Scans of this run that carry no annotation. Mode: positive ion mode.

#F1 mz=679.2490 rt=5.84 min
```
337.1031=100
338.1086=23
339.1128=4
365.1353=63
366.1379=15
677.4326=3
```

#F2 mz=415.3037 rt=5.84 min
```
175.1137=7
231.2101=8
255.2071=6
323.2509=5
362.1774=5
368.7469=6
378.1067=7
413.2252=7
413.3640=6
415.3032=100
```

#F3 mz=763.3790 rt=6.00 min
```
221.0512=7
321.1449=14
365.1353=33
419.1765=5
419.2804=3
421.2324=100
422.2371=16
423.2364=3
```

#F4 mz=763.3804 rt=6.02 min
```
163.0737=6
221.0583=9
321.1379=13
365.1341=59
366.1362=15
419.1901=12
421.2339=100
422.2365=23
423.0880=7
469.2961=6
```

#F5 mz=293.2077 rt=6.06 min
```
87.0435=11
133.1011=7
135.1222=6
151.1089=8
238.1680=8
259.2514=11
277.2207=10
291.2291=11
291.2759=8
293.2091=100
```

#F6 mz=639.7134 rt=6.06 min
```
87.0435=7
89.0582=9
177.1162=8
338.2075=9
343.2180=8
365.1382=9
637.3956=10
637.7280=17
638.0630=22
639.7097=100
```

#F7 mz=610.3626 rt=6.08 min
```
89.0608=7
133.0869=8
144.0780=5
147.0779=4
177.1119=8
365.1296=5
560.6520=4
608.3694=15
608.7043=10
610.3572=100
```

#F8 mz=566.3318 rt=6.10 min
```
89.0611=6
133.0839=13
188.1034=6
559.0069=6
563.3475=7
563.4977=7
563.9918=7
564.3420=17
564.6824=11
566.3349=100
```

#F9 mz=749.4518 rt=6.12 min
```
89.0582=4
133.0844=6
177.1140=3
247.2047=3
291.2352=3
335.2581=3
738.4658=5
746.9717=41
747.4749=33
749.4508=100
```

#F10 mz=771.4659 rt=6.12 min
```
89.0600=8
133.0867=8
243.1508=3
337.1043=3
760.4694=3
761.4678=2
768.4589=2
768.9838=25
769.4907=20
771.4630=100
```

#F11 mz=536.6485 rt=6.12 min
```
85.1002=5
144.0745=7
166.0906=5
188.1023=5
289.1881=6
291.2328=5
311.1991=6
451.2295=5
534.3378=5
536.6482=100
```

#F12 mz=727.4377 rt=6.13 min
```
89.0596=4
133.0840=5
166.0895=2
177.1106=3
349.1764=2
716.4347=2
724.4875=2
724.9612=19
725.4572=14
727.4373=100
```

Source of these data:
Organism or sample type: Homo sapiens
Instrument: maXis
This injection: material: feces
Study: Danone fermentation study
MassIVE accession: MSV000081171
